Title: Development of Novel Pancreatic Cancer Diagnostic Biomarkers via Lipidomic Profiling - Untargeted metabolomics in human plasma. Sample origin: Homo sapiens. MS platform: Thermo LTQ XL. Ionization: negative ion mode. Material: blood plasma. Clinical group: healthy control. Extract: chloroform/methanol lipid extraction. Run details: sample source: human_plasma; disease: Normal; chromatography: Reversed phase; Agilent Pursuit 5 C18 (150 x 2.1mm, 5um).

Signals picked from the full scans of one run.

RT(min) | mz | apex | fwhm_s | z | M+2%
3.55 | 91.0 | 5.6e4 | 5 | - | -
3.56 | 512.3 | 2.5e5 | 4 | 1 | -
3.56 | 485.3 | 7.0e4 | 13 | - | -
3.56 | 502.3 | 6.5e4 | 4 | - | -
3.57 | 586.3 | 7.1e4 | 5 | - | -
3.65 | 321.2 | 9.3e4 | 5 | - | -
3.68 | 473.3 | 2.2e5 | 5 | 1 | -
3.69 | 378.2 | 2.3e5 | 5 | 1 | -
3.69 | 528.3 | 4.4e4 | 3 | - | -
3.70 | 538.3 | 2.1e5 | 7 | 1 | -
3.78 | 249.1 | 1.0e5 | 5 | - | -
3.80 | 349.2 | 7.5e4 | 3 | - | -
3.81 | 612.3 | 1.2e5 | 4 | - | -
3.83 | 588.3 | 3.7e5 | 5 | 1 | -
3.83 | 524.3 | 1.4e5 | 5 | - | -
3.83 | 526.3 | 7.9e4 | 4 | - | -
3.83 | 365.3 | 4.5e4 | 3 | - | -
3.87 | 500.3 | 2.2e5 | 4 | 1 | -
3.87 | 295.2 | 5.1e4 | 2 | - | -
3.87 | 564.3 | 1.6e6 | 5 | 1 | 6
3.87 | 554.3 | 1.5e5 | 5 | 1 | 28
3.89 | 476.3 | 3.5e5 | 4 | 1 | -
3.89 | 632.3 | 5.2e4 | 4 | - | -
3.96 | 608.3 | 6.3e4 | 13 | - | -
3.97 | 379.2 | 5.6e4 | 3 | - | -
3.99 | 313.1 | 9.2e4 | 8 | - | -
3.99 | 335.0 | 7.0e4 | 8 | - | -
3.99 | 181.0 | 6.1e4 | 8 | - | -
3.99 | 249.0 | 5.2e4 | 6 | - | -
3.99 | 103.0 | 4.4e4 | 6 | - | -
3.99 | 315.0 | 3.5e4 | 6 | - | -
4.02 | 590.3 | 6.8e4 | 3 | - | -
4.03 | 566.3 | 9.8e4 | 4 | - | -
4.04 | 540.3 | 3.1e6 | 3 | - | -
4.04 | 271.2 | 5.5e4 | 4 | - | -
4.05 | 465.4 | 3.8e4 | 4 | - | -
4.07 | 530.3 | 2.3e5 | 8 | 1 | -
4.08 | 540.3 | 4.1e6 | 4 | 1 | 5
4.08 | 480.3 | 7.1e4 | 5 | - | -
4.08 | 532.3 | 6.9e4 | 7 | - | -
4.09 | 452.3 | 2.6e5 | 5 | 1 | -
4.13 | 339.2 | 6.8e4 | 4 | - | -
4.16 | 566.3 | 1.1e6 | 5 | 1 | 5
4.16 | 297.2 | 1.3e5 | 5 | - | -
4.18 | 478.3 | 1.9e5 | 4 | 1 | -
4.18 | 556.3 | 1.1e5 | 5 | - | -
4.19 | 391.3 | 7.7e4 | 7 | - | -
4.20 | 634.3 | 4.8e4 | 5 | - | -
4.21 | 313.2 | 5.9e4 | 3 | - | -
4.22 | 271.2 | 7.8e5 | 5 | 1 | -
4.22 | 339.2 | 5.6e4 | 3 | - | -
4.28 | 113.0 | 4.1e5 | 21 | - | -
4.28 | 436.3 | 9.6e4 | 4 | - | -
4.28 | 524.3 | 8.8e4 | 4 | - | -
4.28 | 103.0 | 7.7e4 | 16 | - | -
4.28 | 465.3 | 6.8e4 | 6 | - | -
4.28 | 439.3 | 4.1e4 | 3 | - | -
4.32 | 554.3 | 1.2e5 | 9 | 1 | -
4.32 | 297.2 | 4.8e4 | 3 | - | -
4.36 | 238.9 | 3.4e4 | 6 | - | -
4.37 | 249.0 | 9.2e4 | 17 | - | -
4.37 | 316.9 | 4.4e4 | 7 | - | -
4.38 | 313.1 | 1.5e5 | 18 | - | -
4.38 | 335.0 | 1.3e5 | 18 | - | -
4.38 | 539.4 | 1.1e5 | 4 | - | -
4.38 | 479.4 | 8.6e4 | 6 | - | -
4.38 | 526.3 | 6.5e4 | 3 | - | -
4.39 | 463.3 | 5.2e4 | 4 | - | -
4.40 | 363.2 | 9.4e4 | 4 | - | -
4.40 | 509.3 | 5.1e4 | 2 | - | -
4.41 | 327.2 | 4.7e5 | 4 | 1 | -
4.41 | 735.6 | 9.5e4 | 8 | - | -
4.42 | 569.4 | 6.4e4 | 2 | - | -
4.45 | 659.5 | 1.0e5 | 7 | - | -
4.45 | 537.4 | 7.2e4 | 5 | - | -
4.46 | 303.2 | 1.2e5 | 4 | - | -
4.48 | 465.3 | 1.6e6 | 5 | 1 | -
4.49 | 349.3 | 3.9e5 | 3 | - | -
4.49 | 181.0 | 1.0e5 | 18 | - | -
4.49 | 493.4 | 7.4e4 | 2 | - | -
4.51 | 539.4 | 1.3e5 | 5 | - | -
4.52 | 445.3 | 3.7e5 | 4 | 1 | -
4.52 | 299.3 | 1.7e5 | 3 | - | -
4.52 | 421.3 | 1.1e5 | 3 | - | -
4.52 | 396.2 | 7.9e4 | 2 | - | -
4.53 | 279.2 | 2.9e5 | 4 | - | -
4.54 | 480.3 | 3.8e5 | 4 | 1 | -
4.54 | 342.2 | 5.8e4 | 4 | - | -
4.55 | 568.4 | 8.3e5 | 6 | 1 | -
4.55 | 467.4 | 2.7e5 | 6 | 1 | -
4.56 | 558.3 | 8.3e4 | 6 | - | -
4.58 | 636.3 | 4.1e4 | 3 | - | -
4.66 | 103.0 | 6.3e4 | 7 | - | -
4.73 | 299.3 | 2.1e5 | 6 | - | -
4.74 | 464.3 | 9.4e4 | 3 | - | -
4.76 | 441.4 | 4.1e5 | 4 | 1 | -
4.76 | 593.5 | 1.4e5 | 6 | - | -
4.76 | 493.4 | 8.9e4 | 6 | - | -
4.77 | 249.0 | 3.1e5 | 11 | - | -
4.77 | 181.0 | 2.7e5 | 11 | - | -
4.77 | 313.1 | 2.0e5 | 40 | - | -
4.77 | 292.1 | 7.3e4 | 38 | - | -
4.78 | 113.0 | 1.0e6 | 12 | - | -
4.78 | 447.3 | 2.0e5 | 9 | 1 | -
4.78 | 316.9 | 1.6e5 | 11 | - | -
4.78 | 327.3 | 8.4e4 | 7 | - | -
4.78 | 411.3 | 7.6e4 | 6 | - | -
4.83 | 473.3 | 2.3e5 | 4 | - | -
4.83 | 449.4 | 1.7e5 | 11 | - | -
4.83 | 409.4 | 1.3e5 | 3 | - | -
4.84 | 281.2 | 2.9e5 | 4 | - | -
4.84 | 421.4 | 1.2e5 | 2 | - | -
4.86 | 425.4 | 3.4e5 | 5 | 1 | -
4.87 | 595.5 | 1.5e5 | 9 | - | -
4.87 | 491.4 | 8.3e4 | 3 | - | -
4.88 | 397.4 | 3.7e5 | 4 | 1 | -
4.88 | 334.3 | 1.8e5 | 4 | - | -
4.88 | 393.3 | 1.5e5 | 10 | - | -
4.88 | 433.3 | 1.2e5 | 2 | - | -
4.90 | 103.0 | 7.2e4 | 4 | - | -
4.92 | 495.4 | 9.8e4 | 8 | - | -
4.99 | 377.3 | 8.6e5 | 5 | 1 | -
4.99 | 379.3 | 2.9e5 | 5 | - | -
4.99 | 387.3 | 9.7e4 | 4 | - | -
4.99 | 857.5 | 8.1e4 | 5 | - | -
5.01 | 564.3 | 3.8e5 | 5 | 1 | -
5.02 | 346.2 | 6.1e5 | 5 | 1 | -
5.04 | 169.0 | 1.3e5 | 135 | - | -
5.04 | 833.5 | 8.8e4 | 4 | - | -
5.10 | 411.4 | 1.7e5 | 4 | 1 | -
5.10 | 447.4 | 5.6e4 | 4 | - | -
5.18 | 357.0 | 2.5e4 | 7 | - | -
5.20 | 103.0 | 6.0e4 | 17 | - | -
5.20 | 316.9 | 6.0e4 | 16 | - | -
5.20 | 420.3 | 2.9e4 | 3 | - | -
5.20 | 157.0 | 2.7e4 | 7 | - | -
5.20 | 300.0 | 2.3e4 | 5 | - | -
5.22 | 238.9 | 3.1e4 | 11 | - | -
5.24 | 491.3 | 4.8e4 | 3 | - | -
5.28 | 411.4 | 6.6e4 | 2 | - | -
5.29 | 835.5 | 6.6e4 | 5 | - | -
5.30 | 595.5 | 6.6e4 | 2 | - | -
5.30 | 447.4 | 5.9e4 | 3 | - | -
5.33 | 370.3 | 2.0e5 | 6 | - | -
5.33 | 139.0 | 7.9e4 | 12 | - | -
5.34 | 291.1 | 2.7e6 | 7 | 1 | -
5.34 | 315.0 | 1.7e5 | 16 | - | -
5.34 | 191.0 | 7.9e4 | 6 | - | -
5.34 | 115.1 | 4.9e4 | 3 | - | -
5.35 | 344.0 | 7.4e5 | 17 | 1 | -
5.35 | 372.3 | 8.6e4 | 4 | - | -
5.35 | 885.5 | 6.6e5 | 6 | 1 | 15
5.35 | 335.0 | 2.2e5 | 82 | - | -
5.35 | 406.3 | 7.5e4 | 4 | - | -
5.35 | 145.7 | 6.4e4 | 7 | - | -
5.37 | 861.5 | 1.3e5 | 8 | 1 | -
5.43 | 293.2 | 4.8e4 | 9 | - | -
5.53 | 327.3 | 9.8e4 | 4 | - | -
5.54 | 887.6 | 3.6e4 | 9 | - | -
5.60 | 103.0 | 6.7e4 | 32 | - | -
5.67 | 170.9 | 2.0e4 | 6 | - | -
5.76 | 139.0 | 1.9e4 | 3 | - | -
5.77 | 863.6 | 2.8e4 | 7 | - | -
5.84 | 357.0 | 2.9e4 | 25 | - | -
5.84 | 170.9 | 2.2e4 | 10 | - | -
5.87 | 238.9 | 4.3e4 | 28 | - | -
5.87 | 306.9 | 2.8e4 | 24 | - | -
5.91 | 316.9 | 9.3e4 | 29 | - | -
5.93 | 181.0 | 1.4e5 | 39 | - | -
5.93 | 384.9 | 3.4e4 | 26 | - | -
5.95 | 249.0 | 1.8e5 | 31 | - | -
5.95 | 729.6 | 2.5e4 | 5 | - | -
5.96 | 113.0 | 5.9e5 | 42 | - | -
6.02 | 719.5 | 1.4e5 | 6 | 1 | -
6.05 | 653.6 | 5.2e4 | 5 | - | -
6.14 | 745.5 | 1.3e5 | 7 | 1 | -
6.14 | 813.5 | 1.9e4 | 6 | - | -
6.26 | 238.9 | 1.9e4 | 13 | - | -
6.26 | 357.0 | 1.4e4 | 4 | - | -
6.27 | 316.9 | 5.1e4 | 17 | - | -
6.27 | 384.9 | 1.6e4 | 7 | - | -
6.37 | 733.5 | 4.9e4 | 8 | 1 | -
6.38 | 774.5 | 1.5e4 | 4 | - | -
6.43 | 163.0 | 2.6e4 | 66 | - | -
6.44 | 157.0 | 5.5e4 | 6 | - | -
6.44 | 155.0 | 2.4e4 | 25 | - | -
6.44 | 345.0 | 1.4e4 | 19 | - | -
6.45 | 800.5 | 2.8e4 | 6 | - | -
6.52 | 850.6 | 1.6e4 | 8 | - | -
6.54 | 824.5 | 6.6e4 | 8 | 1 | -
6.59 | 250.1 | 1.1e4 | 49 | - | -
6.64 | 826.6 | 3.9e4 | 6 | 1 | -
6.72 | 747.6 | 1.8e5 | 8 | 1 | 11
6.72 | 815.5 | 1.0e4 | 6 | - | -
6.83 | 850.6 | 6.4e4 | 8 | 1 | 13
6.89 | 773.6 | 1.6e4 | 6 | - | -
6.89 | 776.5 | 1.1e4 | 4 | - | -
6.95 | 826.6 | 8.3e4 | 9 | 1 | 14
6.95 | 582.5 | 1.6e4 | 8 | - | -
7.05 | 852.6 | 7.5e3 | 9 | - | -
7.08 | 103.0 | 2.3e4 | 16 | - | -
7.13 | 802.6 | 9.5e4 | 14 | 1 | 13
7.21 | 746.5 | 9.7e3 | 4 | - | -
7.28 | 828.6 | 4.8e4 | 20 | 1 | -
7.32 | 852.6 | 1.5e4 | 5 | - | -
7.32 | 292.1 | 1.1e4 | 9 | - | -
7.34 | 810.6 | 1.3e4 | 4 | - | -
7.39 | 293.2 | 1.8e4 | 5 | - | -
7.41 | 722.5 | 2.7e5 | 5 | 1 | 10
7.41 | 772.5 | 2.4e4 | 5 | - | -
7.46 | 749.5 | 1.6e5 | 7 | - | -
7.46 | 315.0 | 6.1e4 | 9 | - | -
7.46 | 495.3 | 3.0e4 | 7 | - | -
7.48 | 113.0 | 2.5e6 | 6 | 1 | 1
7.49 | 748.5 | 3.2e5 | 8 | - | -
7.49 | 141.0 | 4.4e4 | 8 | - | -
7.49 | 750.5 | 4.3e4 | 6 | - | -
7.50 | 344.0 | 2.0e5 | 11 | - | -
7.50 | 698.5 | 7.5e4 | 5 | - | -
7.50 | 157.0 | 6.8e4 | 7 | - | -
7.50 | 181.0 | 6.8e4 | 8 | - | -
7.50 | 249.0 | 5.0e4 | 6 | - | -
7.50 | 130.0 | 2.8e4 | 3 | - | -
7.50 | 139.0 | 2.6e4 | 10 | - | -
7.50 | 335.0 | 2.3e4 | 14 | - | -
7.51 | 581.5 | 3.0e4 | 4 | - | -
7.52 | 291.1 | 2.0e5 | 11 | - | -
7.59 | 812.6 | 2.8e4 | 6 | 1 | -
7.60 | 816.6 | 1.8e4 | 6 | - | -
7.60 | 119.0 | 1.1e4 | 50 | - | -
7.65 | 775.6 | 5.2e4 | 7 | 1 | -
7.65 | 838.6 | 1.2e4 | 4 | - | -
7.71 | 878.6 | 2.3e4 | 7 | 1 | -
7.71 | 778.6 | 1.4e4 | 5 | - | -
7.81 | 804.6 | 1.0e5 | 12 | 1 | 12
7.82 | 103.0 | 1.2e4 | 15 | - | -
7.95 | 854.6 | 6.5e4 | 11 | 1 | 14
8.00 | 145.7 | 5.8e3 | 29 | - | -
8.02 | 181.0 | 7.5e3 | 5 | - | -
8.03 | 250.1 | 9.1e3 | 40 | - | -
8.10 | 103.0 | 1.4e4 | 7 | - | -
8.10 | 129.0 | 6.5e3 | 8 | - | -
8.14 | 830.6 | 9.8e4 | 18 | 1 | -
8.22 | 832.6 | 1.2e4 | 15 | - | -
8.27 | 774.5 | 1.0e4 | 6 | - | -
8.34 | 249.0 | 7.0e4 | 9 | - | -
8.34 | 316.9 | 2.7e4 | 8 | - | -
8.34 | 103.0 | 1.4e4 | 7 | - | -
8.39 | 291.1 | 1.4e5 | 48 | 1 | -
8.42 | 750.5 | 5.0e4 | 9 | 1 | -
8.42 | 818.6 | 1.1e4 | 3 | - | -
8.51 | 111.0 | 1.4e4 | 12 | - | -
8.54 | 163.0 | 1.6e4 | 107 | - | -
8.55 | 856.6 | 5.1e4 | 12 | 1 | -
8.66 | 103.0 | 2.5e4 | 14 | - | -
8.69 | 726.5 | 1.9e4 | 7 | - | -
8.70 | 249.0 | 1.4e5 | 15 | - | -
8.70 | 181.0 | 1.1e5 | 26 | - | -
8.70 | 316.9 | 6.1e4 | 14 | - | -
8.70 | 313.1 | 4.7e4 | 25 | - | -
8.70 | 384.9 | 1.8e4 | 12 | - | -
8.70 | 238.9 | 1.4e4 | 9 | - | -
8.72 | 157.0 | 2.5e4 | 31 | - | -
8.73 | 159.0 | 2.1e4 | 77 | - | -
8.87 | 803.6 | 5.8e4 | 11 | 1 | -
8.90 | 119.0 | 1.3e4 | 22 | - | -
9.04 | 832.6 | 5.4e4 | 15 | 1 | -
9.04 | 829.6 | 2.5e4 | 24 | 1 | -
9.09 | 111.0 | 1.8e4 | 28 | - | -
9.15 | 855.7 | 3.3e4 | 15 | 1 | -
9.21 | 638.6 | 1.5e4 | 5 | - | -
9.40 | 130.0 | 1.6e4 | 14 | - | -
9.49 | 452.9 | 1.4e4 | 14 | - | -
9.52 | 114.0 | 1.5e4 | 9 | - | -
9.61 | 817.6 | 1.9e4 | 8 | - | -
9.79 | 452.9 | 1.7e4 | 10 | - | -
9.79 | 105.0 | 1.6e4 | 6 | - | -
9.79 | 357.0 | 1.5e4 | 32 | - | -
9.88 | 159.0 | 1.3e4 | 8 | - | -
9.93 | 843.7 | 2.1e4 | 12 | - | -
9.98 | 114.0 | 1.8e4 | 21 | - | -
10.14 | 249.0 | 2.6e5 | 63 | - | -
10.14 | 181.0 | 1.9e5 | 65 | - | -
10.14 | 313.1 | 6.7e4 | 64 | - | -
10.14 | 157.0 | 3.6e4 | 66 | - | -
10.14 | 130.0 | 2.4e4 | 36 | - | -
10.14 | 170.9 | 1.9e4 | 21 | - | -
10.16 | 335.0 | 6.6e4 | 65 | - | -
10.16 | 238.9 | 4.0e4 | 39 | - | -
10.16 | 306.9 | 2.9e4 | 21 | - | -
10.16 | 452.9 | 2.4e4 | 21 | - | -
10.16 | 357.0 | 1.9e4 | 13 | - | -
10.19 | 103.0 | 4.6e4 | 60 | - | -
10.20 | 316.9 | 1.4e5 | 61 | - | -
10.20 | 384.9 | 5.8e4 | 39 | - | -
10.41 | 111.0 | 2.2e4 | 15 | - | -
10.41 | 129.0 | 1.4e4 | 11 | - | -
10.43 | 857.7 | 5.2e4 | 30 | 1 | -
10.43 | 831.7 | 4.8e4 | 16 | 1 | -
10.88 | 666.6 | 4.3e4 | 14 | 1 | -
10.88 | 692.6 | 3.3e4 | 14 | - | -
11.19 | 130.0 | 2.2e4 | 22 | - | -
11.24 | 313.1 | 6.9e4 | 113 | - | -
11.24 | 692.6 | 4.2e4 | 11 | - | -
11.24 | 170.9 | 1.9e4 | 13 | - | -
11.45 | 845.7 | 2.9e4 | 16 | - | -
11.72 | 170.9 | 1.9e4 | 10 | - | -
11.76 | 357.0 | 1.7e4 | 8 | - | -
11.86 | 170.9 | 2.0e4 | 30 | - | -
11.92 | 680.6 | 5.0e4 | 14 | 1 | -
11.93 | 452.9 | 3.8e4 | 51 | - | -
12.36 | 157.0 | 2.1e4 | 44 | - | -
12.50 | 859.7 | 3.6e4 | 17 | 1 | -
12.90 | 130.0 | 2.5e4 | 94 | - | -
13.08 | 694.6 | 1.2e5 | 17 | 1 | -
13.08 | 684.6 | 3.5e4 | 13 | - | -
14.85 | 157.0 | 3.0e4 | 23 | - | -
14.85 | 170.9 | 2.6e4 | 93 | - | -
15.31 | 242.9 | 2.2e4 | 6 | - | -
16.24 | 170.9 | 2.3e4 | 61 | - | -
16.26 | 238.9 | 6.6e4 | 293 | - | -
16.45 | 170.9 | 2.0e4 | 8 | - | -
16.65 | 242.9 | 2.7e4 | 96 | - | -
16.66 | 306.9 | 5.3e4 | 284 | - | -
17.02 | 170.9 | 2.4e4 | 32 | - | -
17.03 | 139.0 | 2.7e4 | 10 | - | -
17.25 | 344.0 | 3.0e5 | 22 | - | -
17.25 | 335.0 | 9.9e4 | 21 | - | -
17.25 | 315.0 | 9.7e4 | 25 | - | -
17.25 | 412.0 | 3.6e4 | 12 | - | -
17.44 | 452.9 | 7.1e4 | 225 | - | -
17.46 | 249.0 | 7.2e5 | 23 | - | -
17.46 | 316.9 | 4.3e5 | 23 | - | -
17.46 | 384.9 | 1.9e5 | 23 | - | -
17.47 | 114.0 | 3.5e4 | 7 | - | -
17.57 | 159.0 | 1.7e5 | 7 | - | -
17.57 | 227.0 | 1.4e5 | 7 | - | -
17.57 | 129.0 | 8.0e4 | 40 | - | -
17.62 | 378.9 | 9.5e4 | 22 | - | -
17.62 | 304.9 | 6.5e4 | 6 | - | -
17.62 | 164.9 | 5.8e4 | 14 | - | -
17.75 | 291.1 | 9.4e4 | 49 | - | -
17.80 | 147.0 | 5.5e4 | 23 | - | -
17.88 | 335.0 | 1.2e5 | 50 | - | -
17.88 | 315.0 | 1.1e5 | 54 | - | -
17.88 | 248.1 | 8.0e4 | 30 | - | -
17.88 | 412.0 | 7.1e4 | 81 | - | -
17.88 | 179.0 | 5.4e4 | 6 | - | -
18.32 | 105.0 | 5.6e4 | 19 | - | -
18.70 | 378.9 | 4.7e4 | 7 | - | -
18.70 | 315.0 | 4.4e4 | 4 | - | -
18.87 | 105.0 | 5.4e4 | 31 | - | -
18.90 | 378.9 | 4.7e4 | 5 | - | -
18.98 | 170.9 | 5.6e4 | 4 | - | -
19.48 | 105.0 | 5.7e4 | 24 | - | -
19.63 | 412.0 | 5.3e4 | 3 | - | -
